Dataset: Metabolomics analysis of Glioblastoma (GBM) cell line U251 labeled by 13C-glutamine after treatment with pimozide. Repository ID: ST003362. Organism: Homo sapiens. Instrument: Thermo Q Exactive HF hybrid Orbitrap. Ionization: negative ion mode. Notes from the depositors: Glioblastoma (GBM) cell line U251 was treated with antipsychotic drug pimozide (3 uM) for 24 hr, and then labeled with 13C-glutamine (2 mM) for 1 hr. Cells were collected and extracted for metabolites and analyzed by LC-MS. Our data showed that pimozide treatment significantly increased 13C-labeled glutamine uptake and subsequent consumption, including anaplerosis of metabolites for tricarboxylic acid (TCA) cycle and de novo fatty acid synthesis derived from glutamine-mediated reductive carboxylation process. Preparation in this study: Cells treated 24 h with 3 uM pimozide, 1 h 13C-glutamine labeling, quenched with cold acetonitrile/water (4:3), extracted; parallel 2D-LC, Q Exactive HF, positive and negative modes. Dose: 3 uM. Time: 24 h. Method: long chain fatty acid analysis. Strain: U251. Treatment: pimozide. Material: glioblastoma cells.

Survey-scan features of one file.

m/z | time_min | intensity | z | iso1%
552.366 | 12.99 | 8.8e4 | 1 | 38
596.298 | 13.00 | 3.8e5 | 1 | 40
419.301 | 13.00 | 1.5e5 | 1 | 24
433.318 | 13.00 | 1.2e5 | - | -
529.296 | 13.00 | 9.3e4 | - | -
255.176 | 13.00 | 2.4e5 | 1 | 20
674.243 | 13.00 | 1.0e5 | 1 | 45
460.307 | 13.01 | 2.8e5 | - | -
346.929 | 13.01 | 1.5e5 | - | -
532.341 | 13.01 | 5.1e5 | 1 | 31
447.276 | 13.01 | 4.0e5 | 1 | 26
461.288 | 13.01 | 2.6e5 | 1 | 36
435.311 | 13.01 | 2.4e5 | 1 | 29
465.325 | 13.01 | 9.4e4 | - | -
348.926 | 13.02 | 1.3e5 | - | -
556.345 | 13.03 | 1.9e5 | 1 | 36
341.215 | 13.03 | 9.2e4 | - | -
396.928 | 13.03 | 8.9e4 | - | -
239.202 | 13.03 | 6.9e5 | 1 | 17
392.934 | 13.04 | 2.5e5 | 1 | 14
367.297 | 13.04 | 2.8e5 | 1 | 21
360.268 | 13.04 | 1.8e5 | - | -
419.319 | 13.05 | 3.3e5 | 1 | 27
438.267 | 13.05 | 9.2e4 | - | -
534.319 | 13.06 | 1.0e5 | - | -
400.279 | 13.06 | 8.8e4 | - | -
413.291 | 13.06 | 2.6e5 | - | -
411.323 | 13.06 | 1.7e5 | 1 | 23
399.276 | 13.06 | 3.5e5 | - | -
275.202 | 13.06 | 2.0e5 | 1 | 19
495.333 | 13.06 | 1.1e5 | - | -
588.327 | 13.06 | 1.0e5 | - | -
387.278 | 13.06 | 1.0e5 | - | -
634.411 | 13.06 | 7.1e5 | 1 | 36
523.386 | 13.07 | 1.9e5 | - | -
509.371 | 13.07 | 2.9e5 | 1 | 29
622.403 | 13.07 | 1.0e5 | - | -
658.411 | 13.08 | 2.4e5 | 1 | 37
644.395 | 13.08 | 3.9e5 | 1 | 38
394.931 | 13.08 | 1.9e5 | 1 | 13
568.143 | 13.08 | 8.7e4 | - | -
390.937 | 13.09 | 1.2e5 | - | -
419.300 | 13.09 | 2.4e5 | 1 | 23
301.218 | 13.09 | 2.3e5 | - | -
433.318 | 13.09 | 1.9e5 | 1 | 27
219.176 | 13.09 | 1.4e5 | 1 | 17
437.292 | 13.09 | 7.1e5 | 1 | 26
295.228 | 13.09 | 2.4e5 | 1 | 20
537.379 | 13.09 | 9.0e4 | - | -
296.260 | 13.10 | 3.9e5 | 1 | 19
416.302 | 13.10 | 8.9e4 | - | -
369.277 | 13.11 | 1.2e5 | - | -
362.246 | 13.11 | 2.3e5 | - | -
440.263 | 13.11 | 9.4e4 | - | -
382.297 | 13.11 | 8.6e4 | - | -
389.266 | 13.12 | 2.8e5 | 1 | 23
459.333 | 13.12 | 1.4e5 | 1 | 29
626.344 | 13.12 | 1.0e5 | - | -
255.197 | 13.13 | 4.1e5 | - | -
749.264 | 13.13 | 1.1e5 | 1 | 52
556.305 | 13.13 | 3.1e5 | - | -
521.385 | 13.13 | 1.2e5 | - | -
731.341 | 13.13 | 2.6e5 | 1 | 37
196.026 | 13.14 | 1.2e5 | - | -
578.346 | 13.14 | 1.1e5 | - | -
710.455 | 13.14 | 8.9e4 | - | -
499.295 | 13.14 | 3.8e5 | 1 | 24
365.234 | 13.14 | 3.7e5 | 1 | 24
547.306 | 13.14 | 3.4e5 | 1 | 39
545.275 | 13.14 | 3.3e5 | - | -
501.267 | 13.14 | 2.0e5 | 1 | 29
435.252 | 13.14 | 1.7e5 | - | -
552.499 | 13.14 | 1.5e5 | 1 | 38
717.325 | 13.14 | 1.5e5 | 1 | 53
360.268 | 13.14 | 1.4e5 | - | -
473.349 | 13.14 | 1.1e5 | - | -
310.275 | 13.14 | 1.0e5 | - | -
323.259 | 13.14 | 9.5e4 | - | -
383.292 | 13.14 | 8.7e4 | - | -
285.244 | 13.14 | 5.8e5 | - | -
400.307 | 13.14 | 5.5e5 | 1 | 22
532.341 | 13.14 | 5.4e5 | 1 | 31
478.330 | 13.14 | 3.4e5 | 1 | 26
572.298 | 13.14 | 2.4e5 | - | -
248.080 | 13.14 | 2.2e5 | 2 | 34
448.279 | 13.14 | 2.2e5 | - | -
403.164 | 13.14 | 1.6e5 | - | -
296.193 | 13.14 | 1.4e5 | - | -
571.356 | 13.14 | 1.2e5 | - | -
570.321 | 13.14 | 1.2e5 | - | -
431.318 | 13.14 | 1.1e5 | - | -
497.167 | 13.14 | 1.0e5 | - | -
323.188 | 13.14 | 9.5e4 | - | -
389.148 | 13.14 | 1.2e5 | - | -
273.207 | 13.15 | 6.9e5 | - | -
708.448 | 13.15 | 5.8e5 | - | -
353.216 | 13.15 | 5.0e5 | 1 | 22
327.127 | 13.15 | 3.3e5 | 1 | 29
477.392 | 13.15 | 2.6e5 | - | -
403.282 | 13.15 | 2.3e5 | 1 | 27
